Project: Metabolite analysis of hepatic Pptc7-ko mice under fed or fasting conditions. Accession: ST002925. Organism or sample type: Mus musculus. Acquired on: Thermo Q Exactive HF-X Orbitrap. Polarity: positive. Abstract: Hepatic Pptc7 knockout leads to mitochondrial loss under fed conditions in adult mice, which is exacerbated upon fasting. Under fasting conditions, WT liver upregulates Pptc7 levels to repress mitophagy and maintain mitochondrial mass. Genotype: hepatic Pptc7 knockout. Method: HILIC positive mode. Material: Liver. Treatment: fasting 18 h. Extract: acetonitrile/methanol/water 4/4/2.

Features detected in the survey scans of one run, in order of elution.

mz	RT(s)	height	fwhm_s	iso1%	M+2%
189.0867	652	1.2e6	7	-	-
150.0757	652	4.4e5	4	-	-
672.1034	652	4.3e5	3	-	-
316.5390	652	3.9e5	9	-	-
309.1288	652	3.6e5	15	-	-
480.0408	652	3.3e5	3	-	-
187.1074	653	4.0e6	5	9	-
175.0823	653	1.8e6	4	-	-
247.1284	653	1.2e6	4	-	-
85.0288	653	1.1e6	9	-	-
80.0500	653	7.7e5	6	-	-
192.0239	653	4.7e5	6	-	-
270.0637	653	4.4e5	4	-	-
149.0574	653	1.7e6	4	-	-
810.5050	653	9.1e5	4	53	18
125.0709	653	7.8e5	6	-	-
131.0337	653	6.9e5	5	-	-
315.1293	653	6.7e5	6	-	-
304.1607	653	6.7e5	4	-	-
147.6201	653	4.7e5	3	-	-
226.0372	653	4.1e5	4	-	-
416.2249	653	3.8e5	3	-	-
328.1384	653	3.7e5	4	-	-
172.0602	653	3.6e5	5	-	-
324.0585	653	3.6e5	3	-	-
260.1600	654	1.3e6	4	14	-
394.1518	654	9.0e5	10	22	-
272.0794	654	7.3e5	6	-	-
249.1077	654	7.0e5	4	-	-
256.0923	654	6.5e5	5	-	-
300.1184	654	5.0e5	4	-	-
148.5023	654	4.6e5	4	-	-
164.0555	654	3.6e5	13	-	-
99.0556	654	7.3e5	5	-	-
291.1544	654	7.3e5	3	-	-
212.0947	655	3.9e6	8	9	6
154.1336	655	1.5e6	4	-	-
90.0554	655	9.4e5	3	-	-
172.0714	655	6.4e5	4	-	-
686.0974	656	3.7e6	4	29	7
120.0656	656	1.4e6	7	-	-
257.0892	656	1.2e6	4	13	-
542.0678	656	1.1e6	5	17	-
138.0579	656	1.0e6	11	-	-
332.5611	656	9.1e5	5	-	-
564.0497	656	6.8e5	5	-	-
374.1287	656	4.9e5	5	-	-
524.0575	656	4.3e5	4	-	-
120.0808	656	3.8e5	11	-	-
120.0476	656	3.4e5	18	-	-
174.0871	656	3.0e5	12	-	-
234.0870	656	2.4e6	5	12	-
124.0869	656	1.5e6	16	-	-
111.0555	656	4.9e5	10	-	-
298.0962	657	1.4e6	5	12	-
284.1252	657	8.7e5	5	-	-
248.1124	657	5.4e5	7	-	-
145.0606	657	5.2e5	5	-	-
148.0965	657	1.8e6	8	8	-
160.1077	657	1.7e6	4	-	-
76.0762	657	1.1e6	5	-	-
132.0655	657	9.3e5	14	-	-
260.0526	657	5.1e5	5	-	-
637.1347	657	3.6e5	7	-	-
130.0862	658	1.6e6	8	-	-
74.0969	658	1.4e6	2	-	-
559.1574	658	1.3e6	5	21	-
347.1556	658	5.4e5	4	-	-
392.1483	658	3.9e5	5	-	-
210.0792	658	3.6e5	5	-	-
288.2528	658	8.1e5	13	19	-
244.2631	658	3.6e5	10	-	-
347.7295	658	3.1e5	3	-	-
234.1332	659	3.1e6	6	12	-
348.4919	659	1.5e6	2	-	-
347.6421	659	8.7e5	2	-	-
258.1092	659	5.8e5	8	-	-
351.0587	659	5.4e5	4	-	-
97.0288	659	3.7e5	4	-	-
175.2216	659	3.2e5	5	-	-
203.1023	660	2.4e6	5	-	-
717.1142	660	1.6e6	5	31	-
349.6631	660	9.1e5	4	-	-
346.4882	660	8.7e5	4	-	-
335.0727	660	6.3e5	5	-	-
323.1439	660	4.9e5	4	-	-
345.0700	660	3.9e5	5	-	-
190.1071	660	3.5e5	7	-	-
755.0984	660	3.1e5	5	-	-
346.0544	660	3.1e5	5	-	-
351.0957	660	5.0e5	4	-	-
386.0259	660	4.9e5	6	-	-
689.0635	660	3.1e5	6	-	-
266.0878	661	2.5e6	6	-	-
243.1448	661	2.1e6	4	9	-
401.2136	661	1.1e6	12	-	-
289.1502	661	6.5e5	4	-	-
196.0965	661	5.6e5	5	-	-
318.1664	661	3.0e5	5	-	-
88.0761	661	4.0e6	10	5	-
157.0605	661	3.5e6	7	8	-
100.0872	661	3.2e6	12	5	-
106.0865	661	2.7e6	13	-	-
164.0915	661	2.1e6	4	-	-
76.0398	661	1.8e6	3	-	-
134.0810	661	1.3e6	10	-	-
262.1281	661	1.1e6	5	-	-
120.1020	661	8.9e5	7	-	-
231.0682	661	6.5e5	5	-	-
137.0586	661	6.3e5	6	-	-
150.0581	661	6.1e5	3	-	-
219.1335	661	5.5e5	3	-	-
651.0873	661	4.7e5	4	-	-
69.0453	661	4.4e5	10	-	-
724.5054	661	4.3e5	3	45	-
448.0287	661	4.0e5	3	-	-
146.0811	661	3.8e5	12	-	-
245.1239	661	3.7e5	4	-	-
392.0334	661	3.7e5	4	-	-
177.0879	661	3.2e5	7	-	-
131.0814	662	3.4e6	5	-	-
105.0426	662	2.8e6	3	-	-
74.0970	662	1.6e6	6	-	-
213.1230	662	6.1e5	13	-	-
133.0317	662	5.6e5	3	-	-
338.1548	662	5.3e5	5	-	-
146.9802	662	5.2e5	3	-	-
79.9902	662	5.2e5	2	-	-
360.1874	662	3.3e5	5	-	-
306.1289	663	2.3e6	4	13	-
504.0242	663	1.2e6	2	25	-
144.9820	663	1.0e6	4	-	-
186.0870	663	7.7e5	3	-	-
708.5099	663	5.7e5	4	48	-
460.2684	663	4.2e5	3	49	-
346.2582	663	4.2e5	6	-	-
263.1597	663	4.2e5	5	-	-
233.1492	663	3.9e5	5	-	-
229.1179	663	3.8e5	5	-	-
292.1385	663	3.4e5	3	-	-
347.1802	663	1.6e6	5	-	-
345.1051	663	1.2e6	4	-	-
332.1448	663	9.1e5	3	-	-
266.1229	663	5.7e5	5	-	-
227.1022	663	4.5e5	5	-	-
468.0190	663	3.2e5	3	-	-
631.1485	664	2.9e6	4	26	-
112.0507	664	1.8e6	4	-	-
422.1220	664	1.7e6	3	20	-
824.5211	664	1.5e6	3	54	-
347.1552	664	8.0e5	3	-	-
653.1300	664	7.3e5	3	-	-
346.0404	664	4.8e5	3	-	-
415.2104	664	3.2e5	23	-	-
324.0584	664	3.7e6	4	11	-
184.0578	664	2.2e6	3	-	-
240.0529	664	1.3e6	4	-	-
162.2092	664	1.3e6	7	-	-
189.1231	664	6.1e5	6	-	-
155.0812	664	5.7e5	5	-	-
260.1123	664	3.9e5	2	-	-
206.0397	664	3.4e5	6	-	-
617.0983	664	3.1e5	6	-	-
412.1626	665	1.7e6	7	-	-
161.9413	665	1.7e6	3	-	-
332.2061	665	1.4e6	5	-	-
346.1853	665	1.3e6	20	-	-
538.0831	665	7.2e5	3	-	-
752.4984	665	3.7e5	5	-	-
236.1489	665	3.1e5	5	-	-
545.1476	665	3.1e5	4	-	-
114.0551	666	2.3e6	6	-	-
158.0921	666	9.3e5	6	-	-
141.0656	666	9.2e5	5	-	-
86.0605	666	6.2e5	9	-	-
145.0626	666	4.5e5	4	-	-
318.0337	666	3.8e5	5	-	-
115.0867	666	2.7e6	6	-	-
133.0971	666	2.3e6	6	-	-
351.1977	666	2.2e6	3	-	-
882.1525	666	1.3e6	3	30	-
145.0494	666	1.1e6	6	-	-
130.0974	666	8.1e5	6	-	-
72.0450	666	7.9e5	5	-	-
216.0627	666	4.3e5	5	-	-
305.3026	666	3.5e5	17	-	-
214.0584	667	2.9e6	3	-	-
163.0728	667	2.4e6	6	-	-
160.0735	667	1.4e6	4	-	-
162.5823	667	1.0e6	5	-	-
161.5715	667	1.0e6	4	-	-
373.1800	667	7.2e5	3	-	-
176.6765	667	5.6e5	5	-	-
241.0492	667	5.0e5	7	-	-
361.0905	667	4.5e5	5	-	-
142.0496	667	4.4e5	6	-	-
303.1543	668	8.6e5	5	-	-
161.5726	668	8.6e5	4	-	-
376.1956	668	8.2e5	8	-	-
335.6856	668	7.4e5	5	-	-
332.6949	668	7.2e5	5	-	-
220.0665	668	6.2e5	3	-	-
375.1175	668	5.4e5	3	-	-
276.1188	668	5.3e5	5	-	-
175.5318	668	4.7e5	5	-	-
171.0953	668	3.3e5	3	-	-
205.0816	669	3.6e6	5	9	-
500.1380	669	4.0e5	2	-	-
559.0940	669	3.5e5	5	-	-
486.1110	669	3.9e6	3	18	-
76.0762	669	3.0e6	13	-	-
444.0307	669	1.9e6	3	-	-
250.1102	669	1.3e6	4	-	-
810.1465	669	9.8e5	2	-	-
721.5054	669	5.3e5	5	-	-
382.1515	669	3.9e5	6	-	-
138.0579	669	3.6e5	6	-	-
332.3304	669	3.3e5	8	-	-
213.1229	669	3.0e5	4	-	-
671.0600	670	2.5e6	4	24	-
347.0243	670	2.3e6	4	13	-
173.0919	670	2.1e6	4	-	-
590.0885	670	8.4e5	4	-	-
342.0691	670	7.7e5	3	-	-
191.0659	670	5.8e5	9	-	-
369.0061	670	5.2e5	2	-	-
90.0917	670	5.2e5	6	-	-
973.1133	670	4.6e5	2	-	-
693.0416	670	4.0e5	2	-	-
134.0810	671	1.0e6	5	-	-
198.0889	671	4.9e5	2	-	-
288.2891	671	4.8e5	30	-	-
247.0933	671	3.8e5	3	-	-
227.0656	671	3.5e5	5	-	-
152.0704	671	3.4e5	4	-	-
242.1147	671	3.4e5	4	-	-
708.5108	671	3.3e5	4	-	-
196.0633	671	3.1e5	4	-	-
780.5314	671	2.7e6	4	47	19
82.0656	671	2.4e6	4	-	-
128.0705	671	2.3e6	5	-	-
105.0426	671	2.1e6	4	-	-
189.0866	671	2.1e6	5	10	-
119.0834	671	1.5e6	4	-	-
729.0440	671	1.2e6	3	-	-
80.0500	671	9.1e5	5	-	-
905.0767	671	8.2e5	3	-	-
117.7727	671	6.3e5	4	-	-
118.4010	671	6.3e5	4	-	-
307.1315	671	6.1e5	4	-	-
244.0942	671	5.7e5	4	-	-
116.1071	671	5.7e5	6	-	-
271.1647	671	5.4e5	4	-	-
178.0860	671	3.9e5	3	-	-
79.9902	671	3.3e5	3	-	-
532.2901	671	3.1e5	3	-	-
581.0407	672	1.2e6	4	14	-
742.1088	672	8.2e5	3	23	-
144.9819	672	6.8e5	5	-	-
69.0341	672	6.1e5	4	-	-
927.0569	672	5.7e5	3	-	-
141.1019	672	4.1e5	4	-	-
146.9800	672	4.1e5	3	-	-
260.1488	672	3.4e5	4	-	-
603.0228	672	3.0e6	4	19	-
176.1278	672	7.5e5	5	-	-
133.0607	672	5.5e5	5	-	-
625.0043	672	3.9e5	3	-	-
422.0351	673	2.5e6	4	12	-
618.9936	673	4.1e5	3	-	-
297.0477	673	3.9e5	4	-	-
809.0099	673	3.6e5	3	-	-
162.6184	674	1.8e6	7	-	-
129.1021	674	5.8e5	9	-	-
752.0706	674	5.0e5	3	-	-
276.1436	674	3.1e5	8	-	-
877.0456	675	1.1e6	4	-	-
472.0004	675	5.0e5	3	-	-
506.0138	675	4.4e5	5	-	-
491.0326	675	4.2e5	6	-	-
102.0916	675	3.5e6	7	-	-
103.0392	675	3.1e6	8	-	-
175.1074	675	1.4e6	6	-	-
85.0288	675	8.5e5	9	-	-
507.0102	675	4.4e5	4	-	-
240.0893	676	6.3e5	9	-	-
465.9922	676	5.1e5	4	-	-
184.0942	677	1.9e6	5	-	-
654.0598	677	1.8e6	4	25	-
76.0398	677	7.2e5	24	-	-
776.0824	677	5.4e5	3	-	-
161.0644	677	4.5e5	5	-	-
161.6088	677	1.7e6	7	-	-
137.0456	678	2.9e6	4	-	-
371.0354	678	6.5e5	4	-	-
521.0667	678	5.6e5	3	-	-
192.0497	678	3.1e6	4	-	-
345.0338	678	2.4e6	3	-	-
195.0026	678	2.3e6	4	-	-
104.0708	678	1.8e6	2	-	-
262.1029	678	9.9e5	5	-	-
622.0315	678	7.4e5	4	-	-
367.0157	678	6.3e5	2	-	-
388.9975	678	5.8e5	3	-	-
600.0485	678	4.9e5	3	-	-
244.1287	678	4.5e5	4	-	-
216.9845	678	4.0e5	4	-	-
98.9845	679	3.7e6	4	-	-
161.9813	679	8.5e5	9	-	-
190.0472	679	5.9e5	4	-	-
161.0645	679	4.4e5	3	-	-
214.0471	679	4.3e5	4	-	-
250.9978	679	3.7e5	3	-	-
746.0970	680	3.7e6	4	24	6
270.1095	680	6.0e5	4	-	-
768.0781	680	4.2e5	3	-	-
145.0970	680	3.4e5	4	-	-
147.0762	680	3.2e6	5	-	-
247.0934	680	1.8e6	5	-	-
348.1646	680	1.4e6	4	20	-
114.0915	680	1.3e6	10	-	-
302.0628	680	1.0e6	5	-	-
284.0526	680	9.6e5	7	-	-
157.0605	680	3.4e5	4	-	-
344.1334	680	3.0e5	2	-	-
282.1000	681	1.9e6	4	-	-
160.0966	681	1.8e6	4	-	-
90.0554	681	1.4e6	12	-	-
106.0865	681	1.4e6	10	-	-
128.0705	681	1.2e6	4	-	-
69.0341	681	5.7e5	3	-	-
186.0870	681	4.7e5	3	-	-
643.0913	681	4.1e5	4	-	-
184.0898	681	3.9e5	6	-	-
213.1230	681	3.6e5	4	-	-
722.5087	681	3.4e5	3	-	-
152.0704	681	3.5e6	4	9	-
123.0553	681	3.2e6	25	-	-
606.0836	681	2.6e6	3	16	-
444.0309	681	2.5e6	4	-	-
348.2008	681	2.3e6	4	16	-
364.1958	681	1.7e6	3	15	-
110.0714	681	1.3e6	5	-	-
198.0523	681	1.3e6	4	-	-
405.0087	681	9.8e5	4	-	-
266.1050	681	8.4e5	4	-	-
318.1901	681	7.8e5	9	-	-
422.0351	681	4.9e5	4	-	-
239.0310	681	4.6e5	3	-	-
628.0654	681	4.3e5	3	-	-
111.0555	681	4.1e5	5	-	-
316.1751	681	4.0e5	6	-	-
153.0655	681	3.9e5	4	-	-
302.3048	681	3.1e5	4	-	-
238.0446	682	2.6e6	4	-	-
148.0966	682	1.3e6	4	-	-
252.1072	682	6.6e5	3	-	-
276.1552	682	5.2e5	4	-	-
172.0712	682	4.9e5	3	-	-
157.0798	682	4.4e5	4	-	-
236.0947	682	4.2e5	4	-	-
100.0872	683	2.1e6	4	-	-
74.0970	683	1.7e6	20	-	-
306.0752	684	1.1e6	4	-	-
111.0441	684	7.1e5	4	-	-
289.8352	684	1.7e6	6	13	-
655.1689	684	5.5e5	3	-	-
397.1017	684	3.9e5	4	-	-
290.4794	685	2.7e6	5	14	-
368.1361	685	1.7e6	7	18	-
258.1095	685	1.4e6	8	-	-
126.0219	685	1.2e6	31	-	-
289.8454	685	8.5e5	4	-	-
213.0755	685	8.1e5	7	-	-
253.0678	685	6.7e5	5	-	-
664.1709	685	5.2e5	4	-	-
292.6971	685	3.2e5	7	-	-
287.6546	685	3.1e5	6	-	-
101.0600	685	3.0e5	6	-	-
312.1404	686	1.5e6	4	-	-
85.0287	686	1.2e6	7	-	-
302.2318	686	1.2e6	7	-	-
315.0575	686	5.9e5	3	-	-
231.0860	686	1.2e6	7	13	-
288.9550	686	9.4e5	5	-	-
205.0527	687	1.1e6	4	-	-
111.0442	687	8.4e5	4	-	-
145.0493	687	5.1e5	6	-	-
428.1753	687	4.3e5	3	-	-
446.1134	687	3.0e5	7	-	-
112.0506	688	1.3e6	2	9	-
222.0546	688	1.3e6	16	-	-
225.2070	688	7.9e5	16	-	-
570.9976	688	4.5e5	5	-	-
274.2004	688	4.5e5	6	-	-
304.1381	688	1.1e6	4	16	-
529.9860	688	1.0e6	6	-	-
101.0712	688	6.6e5	3	-	-
140.0016	688	4.4e5	16	-	-
263.0868	688	4.3e5	13	-	-
